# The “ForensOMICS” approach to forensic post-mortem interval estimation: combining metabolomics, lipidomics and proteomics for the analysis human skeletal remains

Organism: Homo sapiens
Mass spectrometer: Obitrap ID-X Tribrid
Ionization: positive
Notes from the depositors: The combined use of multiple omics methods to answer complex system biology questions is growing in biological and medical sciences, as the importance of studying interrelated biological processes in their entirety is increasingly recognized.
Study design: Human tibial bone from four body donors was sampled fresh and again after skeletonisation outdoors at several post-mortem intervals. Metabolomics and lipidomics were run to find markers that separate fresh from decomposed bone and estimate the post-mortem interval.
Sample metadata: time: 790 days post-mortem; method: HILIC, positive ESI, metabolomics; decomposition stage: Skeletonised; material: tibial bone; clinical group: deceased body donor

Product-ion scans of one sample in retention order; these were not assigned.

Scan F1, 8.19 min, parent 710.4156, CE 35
710.4250 100
89.0597 84
133.0862 58
100.1262 44
149.1179 41
188.7972 37
81.9043 36
151.8412 33
192.2389 33

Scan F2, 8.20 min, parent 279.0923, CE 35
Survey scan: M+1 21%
220.0599 100
219.0565 59
102.0749 37
152.8409 35
99.9738 34

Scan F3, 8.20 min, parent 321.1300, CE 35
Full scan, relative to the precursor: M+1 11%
173.4607 100
147.3623 83
147.3539 83
147.3723 74
321.1301 60
147.3795 51
147.3353 45
147.3448 44
89.4627 38
89.4483 36
147.0416 36
75.6886 35
115.9017 34
59.1210 34

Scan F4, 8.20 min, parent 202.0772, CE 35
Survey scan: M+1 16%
202.0768 100
86.0959 13
159.1966 3
177.8475 3
69.9668 3

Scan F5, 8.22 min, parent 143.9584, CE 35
84.0804 100
57.9344 26
116.9713 25

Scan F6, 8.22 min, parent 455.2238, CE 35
254.1129 100
70.0647 84
356.1924 66
452.9987 59
197.0916 58
115.0861 55
183.1974 55
196.0049 53
80.8712 50
263.1586 50
432.2840 48
194.8712 48
120.9849 46
150.0198 44
351.3708 44

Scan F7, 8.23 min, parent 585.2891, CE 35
585.2871 100
384.1884 51
455.2208 36
256.1283 35
327.1639 34
263.9388 32
199.1950 31
497.2605 28
456.5356 27
107.9014 23

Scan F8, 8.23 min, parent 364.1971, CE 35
364.1969 100
120.0799 26
305.1483 22
245.2006 19
360.0056 19
210.7506 18
112.1039 17
98.8690 15

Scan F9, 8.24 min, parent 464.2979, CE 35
89.0591 100
133.0853 53
343.9458 52
105.9300 47
68.8966 43
326.1993 42

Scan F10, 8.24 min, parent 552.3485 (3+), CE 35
173.4564 100
173.4646 96
1463.9448 81
1497.0149 68
505.8576 67
535.4568 65
1365.2985 64
275.9040 63
269.3575 62
222.9161 62
872.4606 60
521.9744 60
621.5723 58
177.9194 57
436.9389 56
196.5423 50
177.1102 50
177.4068 46
140.5213 43
180.3517 43
137.9401 40

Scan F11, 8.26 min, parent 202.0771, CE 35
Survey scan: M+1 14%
202.0768 100
95.0597 6
103.9021 3
60.9436 3

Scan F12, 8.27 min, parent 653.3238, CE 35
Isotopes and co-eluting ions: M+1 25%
254.1124 100
382.1713 69
127.0857 64
584.0350 63
363.7051 61
241.0304 59
524.0869 59
596.6821 58
86.9928 57
530.9815 57
432.0438 56
443.4142 56
592.3633 55
188.0241 54
453.9802 53
